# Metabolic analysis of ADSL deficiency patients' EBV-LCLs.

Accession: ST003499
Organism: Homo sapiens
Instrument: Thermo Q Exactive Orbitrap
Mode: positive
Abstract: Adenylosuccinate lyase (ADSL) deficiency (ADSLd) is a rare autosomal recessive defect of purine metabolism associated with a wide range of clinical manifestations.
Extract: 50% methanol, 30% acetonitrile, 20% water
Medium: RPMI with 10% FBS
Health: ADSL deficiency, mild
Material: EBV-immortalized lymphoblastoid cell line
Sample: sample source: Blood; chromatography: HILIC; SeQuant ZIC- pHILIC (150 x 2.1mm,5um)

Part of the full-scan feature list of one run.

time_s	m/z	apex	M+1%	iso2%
1081	128.948	3.0e5	-	-
1081	349.183	8.3e4	-	-
1082	96.957	1.6e5	-	-
1082	180.964	1.1e5	-	-
1082	201.110	9.6e4	-	-
1083	137.984	4.7e5	-	-
1083	256.059	1.6e5	-	-
1083	261.131	1.3e5	-	-
1083	206.943	8.2e4	-	-
1085	147.998	3.5e5	-	-
1085	162.929	3.2e5	-	-
1085	104.008	2.5e5	-	-
1085	173.078	2.1e5	-	-
1085	140.068	1.5e5	-	-
1085	152.948	1.2e5	-	-
1085	168.938	1.1e5	-	-
1085	884.793	1.0e5	-	-
1085	738.811	9.8e4	-	-
1085	243.120	8.2e4	-	-
1086	239.089	4.1e5	-	-
1086	212.033	3.9e5	-	-
1086	209.973	2.6e5	-	-
1086	348.990	2.2e5	-	-
1086	350.987	2.2e5	-	-
1086	308.886	2.0e5	-	-
1086	185.115	1.7e5	-	-
1086	310.207	1.5e5	-	-
1086	166.975	1.1e5	-	-
1086	167.079	1.0e5	-	-
1086	530.829	1.0e5	-	-
1086	350.230	1.0e5	-	-
1086	393.209	8.1e4	-	-
1086	252.025	8.1e4	-	-
1086	614.810	7.9e4	-	-
1086	352.984	7.1e4	-	-
1086	354.895	7.1e4	-	-
1087	202.922	8.1e5	-	-
1087	380.874	6.5e5	-	-
1087	446.846	3.7e5	-	-
1087	632.847	3.7e5	-	-
1087	128.938	2.9e5	-	-
1087	570.847	2.8e5	-	-
1087	142.948	2.7e5	-	-
1087	314.903	2.5e5	-	-
1087	128.960	2.2e5	-	-
1087	128.945	2.1e5	-	-
1087	128.970	1.8e5	-	-
1087	508.847	1.7e5	-	-
1087	654.829	1.7e5	-	-
1087	800.812	1.6e5	-	-
1087	128.992	1.5e5	-	-
1087	592.828	1.3e5	-	-
1087	227.125	1.0e5	-	-
1087	822.792	8.9e4	-	-
1087	242.914	8.9e4	-	-
1087	102.974	7.4e4	-	-
1088	274.936	8.7e5	-	-
1088	464.883	7.3e5	-	-
1088	358.918	7.1e5	-	-
1088	548.865	5.5e5	-	-
1088	486.865	5.5e5	-	-
1088	128.958	5.3e5	-	-
1088	128.948	5.0e5	-	-
1088	424.864	5.0e5	-	-
1088	128.957	4.7e5	-	-
1088	268.893	3.8e5	-	-
1088	169.980	3.8e5	-	-
1088	358.892	3.3e5	-	-
1088	610.865	3.0e5	-	-
1088	694.847	2.5e5	-	-
1088	716.829	2.4e5	-	-
1088	128.914	2.1e5	-	-
1088	486.839	1.5e5	-	-
1088	552.810	1.3e5	-	-
1088	120.972	1.2e5	-	-
1088	305.157	1.1e5	-	-
1088	676.810	1.1e5	-	-
1090	309.203	8.6e5	-	-
1090	442.901	2.8e5	-	-
1090	778.829	1.3e5	-	-
1090	186.957	1.2e5	-	-
1090	168.939	9.3e4	-	-
1090	271.152	7.3e4	-	-
1091	215.125	4.9e5	-	-
1091	128.949	3.9e5	-	-
1091	128.968	3.5e5	-	-
1091	203.956	3.3e5	-	-
1091	136.950	3.3e5	-	-
1091	273.167	2.9e5	-	-
1091	140.971	2.3e5	-	-
1091	128.940	2.1e5	-	-
1091	186.944	1.8e5	-	-
1091	128.962	1.5e5	-	-
1091	128.994	1.5e5	-	-
1091	396.848	1.4e5	-	-
1091	229.141	1.4e5	-	-
1091	257.136	9.7e4	-	-
1091	502.839	9.2e4	-	-
1092	356.856	2.7e5	-	-
1092	157.083	1.8e5	-	-
1092	228.007	1.3e5	-	-
1092	462.820	7.2e4	-	-
1093	290.884	7.6e5	-	-
1093	334.874	5.0e5	-	-
1093	268.902	4.0e5	-	-
1093	98.984	3.4e5	-	-
1093	224.912	2.2e5	-	-
1093	418.857	1.7e5	-	-
1093	480.857	1.4e5	-	-
1093	252.890	1.2e5	-	-
1093	648.821	9.2e4	-	-
1093	816.785	7.8e4	-	-
1093	626.839	7.3e4	-	-
1095	312.892	5.5e5	-	-
1095	396.874	2.8e5	-	-
1095	228.910	2.7e5	-	-
1095	542.857	2.0e5	-	-
1095	564.839	9.9e4	-	-
1095	122.006	8.8e4	-	-
1096	186.918	2.0e5	-	-
1096	290.910	1.1e5	-	-
1096	374.892	1.0e5	-	-
1096	458.875	9.7e4	-	-
1096	558.831	9.5e4	-	-
1097	122.946	2.0e5	-	-
1097	84.911	1.4e5	-	-
1097	284.867	9.9e4	-	-
1098	98.984	3.6e5	-	-
1098	328.866	2.5e5	-	-
1098	350.848	1.9e5	-	-
1098	412.849	1.2e5	-	-
1098	268.864	1.1e5	-	-
1098	180.904	8.3e4	-	-
1100	266.866	7.8e5	-	-
1100	306.858	2.6e5	-	-
1100	218.896	1.9e5	-	-
1100	202.892	1.9e5	-	-
1100	244.884	1.6e5	-	-
1100	284.876	1.2e5	-	-
1100	372.830	8.7e4	-	-
1101	366.822	1.3e5	-	-
1101	219.930	1.0e5	-	-
1101	428.822	1.0e5	-	-
1101	117.139	7.7e4	-	-
1102	255.063	2.3e5	-	-
1102	80.954	1.7e5	-	-
1102	284.838	1.4e5	-	-
1102	112.931	8.3e4	-	-
1104	216.868	6.9e5	-	-
1104	282.839	5.7e5	-	-
1104	260.858	2.5e5	-	-
1104	322.832	1.7e5	-	-
1104	234.870	1.5e5	-	-
1104	218.866	1.3e5	-	-
1104	382.796	1.1e5	-	-
1105	298.813	3.2e5	-	-
1105	344.840	2.3e5	-	-
1105	178.903	1.7e5	-	-
1105	444.796	9.4e4	-	-
1105	338.806	8.5e4	-	-
1105	317.115	7.5e4	-	-
1105	322.858	7.1e4	-	-
1106	178.873	7.9e5	-	-
1106	96.928	4.8e5	-	-
1106	232.040	3.8e5	-	-
1106	138.919	1.8e5	-	-
1106	79.990	1.7e5	-	-
1106	156.042	1.6e5	-	-
1106	153.958	1.6e5	-	-
1106	368.958	1.3e5	-	-
1106	360.814	1.2e5	-	-
1106	276.831	1.2e5	-	-
1106	300.811	9.9e4	-	-
1106	288.007	9.7e4	-	-
1106	242.042	9.6e4	-	-
1107	277.095	4.7e5	15	-
1107	366.961	3.4e5	-	-
1107	364.964	3.0e5	-	-
1107	194.877	1.5e5	-	-
1107	198.923	1.3e5	-	-
1107	232.842	1.2e5	-	-
1107	231.099	9.9e4	-	-
1109	325.177	7.2e5	16	8
1109	243.981	2.3e5	-	-
1109	590.779	7.3e4	-	-
1111	209.069	1.0e5	-	-
1112	235.137	7.4e4	-	-
1114	167.081	7.8e4	-	-
1115	98.984	3.2e5	-	-
1115	421.173	1.5e5	-	-
1115	710.078	7.4e4	-	-
1119	290.884	1.6e5	-	-
1120	98.984	3.9e5	-	-
1120	396.875	7.5e4	-	-
1123	334.874	1.3e5	-	-
1124	252.928	1.2e5	-	-
1126	380.874	7.4e4	-	-
1129	139.050	1.1e5	-	-
1133	464.883	8.4e4	-	-
1134	98.984	3.9e5	-	-
1134	709.934	8.1e4	-	-
1135	274.910	3.2e5	-	-
1135	340.882	1.3e5	-	-
1135	526.883	9.4e4	-	-
1139	226.904	9.7e4	-	-
1139	402.882	9.3e4	-	-
1140	380.900	1.1e5	-	-
1142	231.134	7.1e4	-	-
1143	318.900	2.0e5	-	-
1143	139.050	8.5e4	-	-
1144	165.068	7.9e4	-	-
1148	414.850	1.0e5	-	-
1148	208.939	8.2e4	-	-
1151	98.984	3.9e5	-	-
1151	329.012	1.5e5	-	-
1151	124.041	7.7e4	-	-
1153	374.857	1.3e5	-	-
1153	139.050	1.1e5	-	-
1153	186.912	8.4e4	-	-
1154	272.150	7.1e4	-	-
1158	180.964	8.5e4	-	-
1160	98.984	4.1e5	-	-
1161	150.091	7.8e4	-	-
1166	98.984	4.1e5	-	-
1170	308.886	2.1e5	-	-
1171	142.948	1.2e5	-	-
1171	166.064	1.1e5	-	-
1172	139.050	9.2e4	-	-
1177	140.021	1.4e5	-	-
1179	710.077	8.7e4	-	-
1180	164.981	8.3e4	-	-
1184	288.225	3.2e5	15	-
1185	98.984	4.3e5	-	-
1185	372.066	7.7e4	-	-
1186	162.929	1.9e5	-	-
1186	162.984	1.4e5	-	-
1188	140.972	1.3e5	-	-
1188	143.011	7.4e4	-	-
1189	117.091	7.9e4	-	-
1190	139.050	9.8e4	-	-
1190	211.108	7.1e4	-	-
1192	157.028	2.2e5	-	-
1192	186.944	1.2e5	-	-
1192	242.914	8.5e4	-	-
1194	202.922	5.8e5	-	-
1195	226.937	1.1e5	-	-
1199	212.125	9.9e4	-	-
1202	136.950	1.8e5	-	-
1203	97.991	8.2e5	-	-
1203	180.044	8.1e5	8	-
1203	123.040	6.6e5	-	-
1203	143.040	4.2e5	-	-
1203	135.102	2.9e5	-	-
1203	125.038	1.1e5	-	-
1203	212.081	1.1e5	-	-
1203	190.127	1.1e5	-	-
1204	236.113	1.7e5	-	-
1204	254.183	7.6e4	-	-
1207	124.041	9.2e4	-	-
1209	709.934	8.0e4	-	-
1211	235.137	8.6e4	-	-
1212	90.111	8.5e4	-	-
1216	141.051	2.0e5	-	-
1216	270.148	7.4e4	-	-
1217	167.013	7.1e4	-	-
1221	116.002	1.0e5	-	-
1221	151.112	8.7e4	-	-
1222	212.105	2.2e5	-	-
1227	212.081	7.9e4	-	-
1227	300.194	7.8e4	-	-
1228	139.050	9.0e4	-	-
1230	445.165	2.2e5	-	-
1231	149.117	2.2e5	-	-
1232	329.012	1.3e5	-	-
1235	216.066	4.9e5	12	-
1236	182.024	1.2e5	-	-
1237	212.103	1.8e5	-	-
1237	119.040	1.6e5	-	-
1237	126.055	1.4e5	-	-
1241	335.157	7.7e4	-	-
1245	306.254	1.2e5	-	-
1246	193.095	4.2e5	-	-
1246	215.164	1.0e5	-	-
1250	315.158	1.2e5	-	-
1253	152.128	9.1e4	-	-
1254	214.099	2.5e5	-	-
1255	195.088	2.7e5	-	-
1255	212.085	2.7e5	-	-
1257	275.104	1.5e5	-	-
1257	127.112	7.3e4	-	-
1258	118.089	1.2e5	-	-
1259	98.984	4.6e5	-	-
1259	212.081	1.2e5	-	-
1259	212.063	1.1e5	-	-
1260	212.106	2.3e5	-	-
1260	180.159	2.0e5	-	-
1260	213.094	1.9e5	-	-
1260	139.050	1.1e5	-	-
1260	162.076	9.4e4	-	-
1260	205.118	7.8e4	-	-
1262	348.029	1.7e5	-	-
1262	212.128	1.6e5	-	-
1262	134.081	1.5e5	-	-
1262	370.233	7.7e4	-	-
1262	239.128	7.7e4	-	-
1263	155.070	8.1e4	-	-
1264	144.066	1.5e5	-	-
1264	212.109	9.4e4	-	-
1264	159.065	7.4e4	-	-
1264	365.207	7.2e4	-	-
1264	245.149	7.1e4	-	-
1267	338.196	7.9e4	-	-
1267	171.102	7.7e4	-	-
1267	201.160	7.6e4	-	-
1267	556.442	7.4e4	-	-
1268	98.984	5.3e5	-	-
1268	346.032	5.2e5	-	-
1268	344.035	5.1e5	-	-
1268	212.087	2.6e5	-	-
1268	526.431	1.9e5	-	-
1268	218.110	1.8e5	-	-
1268	318.264	1.4e5	-	-
1268	179.107	1.3e5	-	-
1268	406.222	1.2e5	-	-
1268	284.186	1.1e5	-	-
1268	109.101	1.1e5	-	-
1268	211.133	1.1e5	-	-
1268	168.069	9.5e4	-	-
1268	272.186	8.8e4	-	-
1268	196.097	8.7e4	-	-
1268	226.144	8.3e4	-	-
1268	270.170	8.2e4	-	-
1268	214.144	8.0e4	-	-
1268	219.138	7.3e4	-	-
1268	165.091	7.2e4	-	-
1269	468.390	1.8e5	-	-
1269	512.416	1.2e5	-	-
1269	252.159	1.1e5	-	-
1269	267.172	1.0e5	-	-
1269	570.457	1.0e5	-	-
1269	169.086	9.9e4	-	-
1269	401.247	9.5e4	-	-
1269	293.174	9.1e4	-	-
1269	209.117	8.9e4	-	-
1269	139.075	8.1e4	-	-
1269	343.296	8.0e4	-	-
1269	350.232	8.0e4	-	-
1269	196.133	7.5e4	-	-
1269	254.994	7.3e4	-	-
1269	308.185	7.2e4	-	-
1271	424.363	2.4e5	-	-
1271	196.080	1.7e5	-	-
1271	267.159	1.4e5	-	-
1271	249.149	1.2e5	-	-
1271	195.138	9.3e4	-	-
1271	168.066	8.0e4	-	-
1271	125.096	8.0e4	-	-
1271	428.204	7.6e4	-	-
1271	187.097	7.4e4	-	-
1271	237.169	7.3e4	-	-
1271	328.212	7.1e4	-	-
1271	227.128	7.1e4	-	-
1271	230.175	7.1e4	-	-
1271	286.165	7.1e4	-	-
1272	438.379	4.8e5	33	-
1272	482.405	4.0e5	28	-
1272	452.395	3.4e5	22	-
1272	251.175	2.4e5	-	-
1272	496.421	2.2e5	-	-
1272	316.188	2.0e5	-	-
1272	251.164	1.7e5	-	-
1272	225.148	1.4e5	-	-
1272	215.094	1.3e5	-	-
1272	540.447	1.3e5	-	-
1272	233.154	1.1e5	-	-
1272	307.190	8.7e4	-	-
1272	239.164	8.6e4	-	-
1272	182.081	8.2e4	-	-
1272	207.138	8.1e4	-	-
1273	380.337	2.3e5	-	-
1273	340.212	8.9e4	-	-
1273	253.143	8.2e4	-	-
1273	261.160	7.4e4	-	-
1273	133.086	7.2e4	-	-
1274	313.191	9.8e4	-	-
1274	300.181	9.4e4	-	-
1274	220.133	8.8e4	-	-
1274	333.206	8.7e4	-	-
1274	202.144	8.6e4	-	-
1274	226.180	8.4e4	-	-
1274	221.154	8.2e4	-	-
1274	161.096	7.9e4	-	-
1274	212.149	7.8e4	-	-
1274	213.148	7.7e4	-	-
1274	298.165	7.6e4	-	-
1274	109.065	7.5e4	-	-
1274	305.175	7.3e4	-	-
1274	177.112	7.3e4	-	-
1274	156.066	7.3e4	-	-
1276	394.353	5.4e5	22	-
